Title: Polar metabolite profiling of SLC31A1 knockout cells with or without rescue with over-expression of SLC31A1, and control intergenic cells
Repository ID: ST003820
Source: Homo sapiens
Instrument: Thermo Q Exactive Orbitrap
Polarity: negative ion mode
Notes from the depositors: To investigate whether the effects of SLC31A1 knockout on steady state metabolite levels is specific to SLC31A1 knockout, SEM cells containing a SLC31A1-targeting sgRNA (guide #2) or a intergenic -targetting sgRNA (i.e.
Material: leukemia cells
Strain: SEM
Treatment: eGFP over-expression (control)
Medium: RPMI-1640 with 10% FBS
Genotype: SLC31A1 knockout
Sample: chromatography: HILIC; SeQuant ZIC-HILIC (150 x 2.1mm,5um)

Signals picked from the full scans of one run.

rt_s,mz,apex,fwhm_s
491,287.052,2.1e6,18
491,266.999,1.0e6,16
491,344.976,8.7e5,10
491,362.054,6.7e5,10
491,362.986,6.6e5,4
491,236.988,5.9e5,20
491,561.988,4.0e5,11
491,336.075,3.5e5,10
491,361.058,2.8e5,8
493,260.993,2.8e6,3
493,249.042,2.5e6,3
493,276.987,1.9e6,3
493,394.944,1.9e6,4
493,275.022,1.7e6,3
493,394.987,1.6e6,8
493,365.994,1.3e6,18
493,333.027,1.3e6,11
493,395.000,1.1e6,4
493,275.979,1.1e6,4
493,277.995,8.2e5,4
493,398.967,7.5e5,4
493,321.985,7.1e5,4
493,248.046,6.7e5,3
493,134.047,6.3e5,88
493,273.977,6.1e5,5
493,308.991,6.1e5,3
493,303.974,5.5e5,3
493,276.017,4.7e5,3
493,271.026,4.6e5,5
493,231.982,4.1e5,6
493,246.030,4.0e5,3
493,395.174,4.0e5,6
493,261.980,3.6e5,4
493,274.026,3.6e5,5
493,372.957,3.6e5,5
493,228.012,3.5e5,8
493,343.967,3.4e5,5
493,100.040,3.2e5,8
493,144.030,3.2e5,10
493,403.093,2.8e5,5
493,94.983,2.8e5,6
493,343.979,2.7e5,8
494,286.919,3.1e6,72
494,288.918,1.5e6,65
494,204.051,1.5e6,37
494,349.014,1.3e6,13
494,222.062,1.1e6,11
494,328.014,9.7e5,11
494,96.977,9.7e5,77
494,305.024,7.8e5,11
494,394.080,5.7e5,8
494,170.052,4.7e5,10
494,179.056,4.1e5,56
494,261.042,4.0e5,12
494,364.070,2.6e5,13
494,351.037,2.6e5,8
495,319.028,4.4e5,14
496,272.022,1.1e6,10
496,306.036,7.9e5,11
496,593.960,7.6e5,16
496,164.039,6.0e5,11
496,148.994,5.5e5,49
496,366.086,4.2e5,13
496,183.013,4.2e5,11
496,363.038,3.6e5,7
496,102.056,3.4e5,10
496,266.002,2.9e5,11
496,199.991,2.7e5,11
496,84.009,2.7e5,8
497,304.036,2.1e6,12
497,223.034,3.1e5,8
497,154.947,3.0e5,8
497,343.059,2.9e5,10
497,353.090,2.6e5,8
499,372.073,1.7e6,8
499,365.084,2.2e6,11
499,337.048,2.2e6,11
499,323.043,1.9e6,10
499,109.041,8.5e5,10
499,157.062,7.9e5,10
499,291.053,6.5e5,12
499,153.031,5.4e5,13
499,322.047,5.3e5,16
499,335.072,5.1e5,11
499,411.097,4.3e5,6
499,331.046,3.4e5,17
499,175.012,3.3e5,8
499,112.999,2.7e5,11
500,332.043,1.2e6,16
501,375.085,2.0e6,6
501,344.079,1.3e6,8
501,134.018,1.1e6,19
501,167.021,8.7e5,13
501,374.089,4.2e5,6
501,387.067,3.2e5,10
501,154.996,3.1e5,8
501,125.900,2.8e5,6
501,447.103,2.7e5,5
502,641.016,5.6e5,4
502,267.025,2.9e5,6
502,295.885,2.1e6,7
502,123.902,1.1e6,10
502,135.022,9.5e5,14
502,185.057,4.6e5,11
502,365.053,4.3e5,11
502,299.880,3.3e5,5
502,367.099,3.1e5,7
504,338.078,2.4e6,10
504,211.001,1.7e6,11
504,259.977,1.2e6,4
504,303.052,5.0e5,12
504,275.979,3.5e5,5
504,413.037,2.7e5,5
505,135.024,2.9e6,11
505,304.048,1.5e6,17
505,157.012,1.1e6,10
505,181.072,9.9e5,14
505,343.034,8.2e5,9
505,389.067,4.3e5,6
505,135.045,4.3e5,6
506,351.055,7.2e5,12
506,323.059,5.4e5,9
507,135.035,3.4e6,13
507,313.023,2.8e6,10
507,341.018,1.9e6,14
507,165.029,1.7e6,25
507,329.073,7.3e5,12
507,357.031,6.3e5,5
507,101.004,4.2e5,11
507,391.001,4.1e5,6
507,422.080,4.0e5,10
507,293.069,3.8e5,11
507,324.062,3.3e5,8
507,371.029,3.3e5,8
507,452.091,2.8e5,6
508,664.119,1.2e6,14
508,279.032,7.3e5,14
508,295.012,2.7e5,5
509,279.066,1.5e6,6
509,293.049,1.4e6,9
509,423.076,6.4e5,10
509,279.176,4.7e5,12
509,418.996,4.5e5,5
509,453.087,4.4e5,10
509,307.025,3.0e5,8
509,479.064,2.9e5,5
510,396.970,2.3e6,6
510,349.039,8.4e5,21
510,185.969,6.1e5,21
510,278.928,4.8e5,11
510,319.995,4.0e5,5
510,291.034,3.9e5,11
510,135.013,3.7e5,10
510,194.997,3.0e5,10
510,338.973,2.9e5,5
510,216.993,2.8e5,6
512,195.811,2.1e6,10
512,244.027,1.6e6,13
512,271.067,1.2e6,10
512,134.988,8.5e5,14
512,322.996,7.4e5,4
512,369.013,6.1e5,8
512,394.009,5.8e5,11
512,334.992,4.7e5,10
512,112.999,4.2e5,6
512,135.018,3.5e5,21
513,135.025,2.0e6,10
513,327.057,1.3e6,16
513,161.026,1.2e6,24
513,299.062,7.9e5,5
513,282.060,7.2e5,13
513,322.001,5.8e5,7
515,233.047,3.1e6,6
515,203.037,2.2e6,6
515,169.025,2.1e6,8
515,192.988,1.5e6,10
515,262.062,1.2e6,6
515,232.051,8.8e5,5
515,272.022,8.4e5,7
515,294.052,6.9e5,8
515,325.058,5.8e5,19
515,293.032,5.5e5,7
515,262.038,5.0e5,6
515,325.095,4.3e5,8
515,76.763,4.3e5,8
515,290.033,4.3e5,7
515,451.071,3.1e5,14
515,412.041,2.7e5,5
516,304.036,3.6e6,7
516,295.048,2.6e6,7
516,323.043,2.4e6,7
516,383.027,2.3e6,6
516,382.031,1.0e6,6
516,322.014,4.4e5,12
516,413.037,3.9e5,11
516,461.004,3.4e5,8
516,625.950,3.7e6,5
516,260.992,3.6e6,3
516,248.046,3.6e6,5
516,416.947,2.7e6,3
516,259.984,2.4e6,4
516,350.975,2.2e6,7
516,291.053,1.8e6,6
516,247.027,1.6e6,5
516,261.042,1.3e6,4
516,98.743,1.1e6,5
516,363.997,1.1e6,6
516,298.886,1.1e6,3
516,398.956,1.0e6,4
516,322.047,8.4e5,6
516,426.955,7.3e5,11
516,269.039,6.4e5,6
516,353.090,6.4e5,6
516,229.959,4.9e5,11
516,246.030,4.7e5,6
516,320.882,4.6e5,3
516,343.967,4.5e5,3
516,350.078,4.1e5,6
516,343.059,4.0e5,3
516,261.949,3.7e5,7
516,344.079,3.5e5,5
516,290.057,3.3e5,5
516,274.037,3.2e5,6
516,292.964,3.1e5,5
516,319.047,3.0e5,5
518,380.986,1.9e6,38
518,411.021,1.6e6,5
518,323.079,9.4e5,10
518,322.998,8.6e5,8
518,238.007,3.5e6,9
518,333.063,2.2e6,5
518,361.058,2.1e6,6
518,275.022,1.5e6,5
518,546.959,1.4e6,8
518,315.984,1.3e6,8
518,199.036,1.3e6,8
518,351.074,1.2e6,8
518,184.986,9.7e5,21
518,290.069,9.5e5,7
518,410.025,8.9e5,6
518,364.070,8.4e5,6
518,229.035,7.7e5,11
518,346.992,7.7e5,7
518,198.021,7.2e5,6
518,277.056,6.8e5,9
518,381.011,6.5e5,5
518,244.987,6.0e5,7
518,460.961,5.6e5,6
518,380.015,5.5e5,4
518,278.024,5.4e5,8
518,352.025,5.2e5,6
518,299.966,5.1e5,6
518,326.881,4.9e5,8
518,267.998,4.7e5,5
518,342.979,4.5e5,8
518,350.054,4.3e5,6
518,157.062,4.1e5,10
518,438.033,3.9e5,3
518,441.033,3.7e5,6
518,324.881,3.6e5,5
518,259.046,3.5e5,8
518,363.074,3.4e5,5
518,285.046,3.1e5,8
518,274.025,3.1e5,6
518,241.008,3.0e5,5
518,242.067,3.0e5,14
518,244.046,2.9e5,16
518,333.046,2.9e5,6
518,238.985,2.9e5,8
519,262.057,8.7e5,14
519,303.019,4.2e5,6
519,395.007,3.9e5,10
519,373.070,3.1e5,8
519,283.011,2.8e5,8
520,200.020,1.6e6,8
520,185.987,1.5e6,17
520,179.056,1.5e6,8
520,187.036,1.2e6,8
520,217.048,8.7e5,8
520,240.003,7.9e5,6
520,313.969,6.5e5,11
520,213.052,6.4e5,11
520,506.982,6.2e5,8
520,311.006,5.6e5,6
520,438.966,5.5e5,5
520,270.798,5.4e5,7
520,126.020,5.3e5,14
520,188.025,5.3e5,10
520,241.001,4.9e5,10
520,360.988,4.7e5,5
520,246.057,4.6e5,17
520,388.983,3.6e5,6
520,370.972,3.4e5,5
520,259.057,3.4e5,5
520,249.025,3.1e5,5
520,297.009,3.0e5,5
520,321.063,2.8e5,8
520,440.964,2.7e5,6
520,367.006,2.6e5,10
521,266.002,2.7e6,9
521,314.965,2.5e6,12
521,283.987,1.8e6,14
521,561.970,1.1e6,14
521,332.916,1.1e6,13
521,329.153,6.6e5,16
521,261.072,6.2e5,6
521,358.973,2.9e5,11
521,217.083,2.9e6,13
521,101.024,2.5e6,16
521,330.919,2.3e6,13
521,209.934,2.3e6,11
521,326.065,2.2e6,8
521,235.992,2.2e6,8
521,390.049,2.1e6,11
521,128.892,2.1e6,11
521,335.017,2.1e6,13
521,100.040,2.0e6,11
521,253.056,1.9e6,11
521,189.021,1.9e6,13
521,283.959,1.9e6,9
521,138.002,1.7e6,17
521,321.047,1.7e6,15
521,193.035,1.7e6,11
521,235.057,1.4e6,8
521,293.013,1.3e6,7
521,156.030,1.2e6,10
521,219.062,1.2e6,11
521,351.012,1.2e6,13
521,192.051,1.2e6,14
521,343.980,1.2e6,8
521,130.015,1.1e6,14
521,189.052,1.0e6,11
521,159.011,1.0e6,13
521,371.987,9.7e5,9
521,162.041,9.4e5,11
521,403.093,8.9e5,16
521,196.029,7.6e5,10
521,233.924,7.2e5,11
521,202.036,7.0e5,16
521,219.051,6.9e5,10
521,222.062,6.6e5,15
521,86.025,6.4e5,11
521,173.057,6.3e5,11
521,118.015,6.0e5,13
521,217.035,5.9e5,22
521,201.041,5.9e5,17
521,116.035,5.3e5,14
521,389.053,5.2e5,11
521,140.035,5.2e5,17
521,370.991,5.2e5,4
521,232.046,4.9e5,15
521,287.953,4.8e5,5
521,152.884,4.8e5,8
521,381.990,4.5e5,13
521,422.954,4.2e5,10
521,245.015,4.1e5,14
521,280.995,3.8e5,6
521,439.026,3.8e5,6
521,275.935,3.7e5,8
521,258.073,3.5e5,4
521,365.009,3.2e5,16
521,306.065,3.2e5,5
521,284.775,3.1e5,6
521,287.935,2.8e5,3
521,73.029,2.8e5,8
521,233.030,2.8e5,8
521,335.902,2.7e5,8
521,290.906,2.7e5,6
521,326.760,2.6e5,3
521,323.882,2.6e5,8
523,130.889,2.1e6,11
523,258.921,1.7e6,13
523,146.046,1.7e6,10
523,362.042,1.5e6,16
523,247.994,1.4e6,9
523,268.018,1.2e6,8
523,216.032,1.0e6,10
523,254.939,9.6e5,10
523,226.013,9.3e5,10
523,96.922,9.0e5,11
523,171.041,8.3e5,14
523,174.041,8.3e5,13
523,216.051,7.9e5,16
523,235.046,7.8e5,15
523,170.833,7.6e5,14
523,313.909,7.5e5,12
523,249.992,7.1e5,4
523,268.801,6.4e5,12
523,240.008,6.1e5,5
523,310.902,5.5e5,8
523,88.988,5.2e5,22
523,245.971,5.0e5,5
523,203.067,4.7e5,10
523,216.993,4.6e5,16
523,346.058,4.6e5,5
523,366.886,3.6e5,6
523,242.961,3.6e5,9
523,468.960,2.8e5,8
524,336.899,9.4e5,10
524,311.912,6.9e5,11
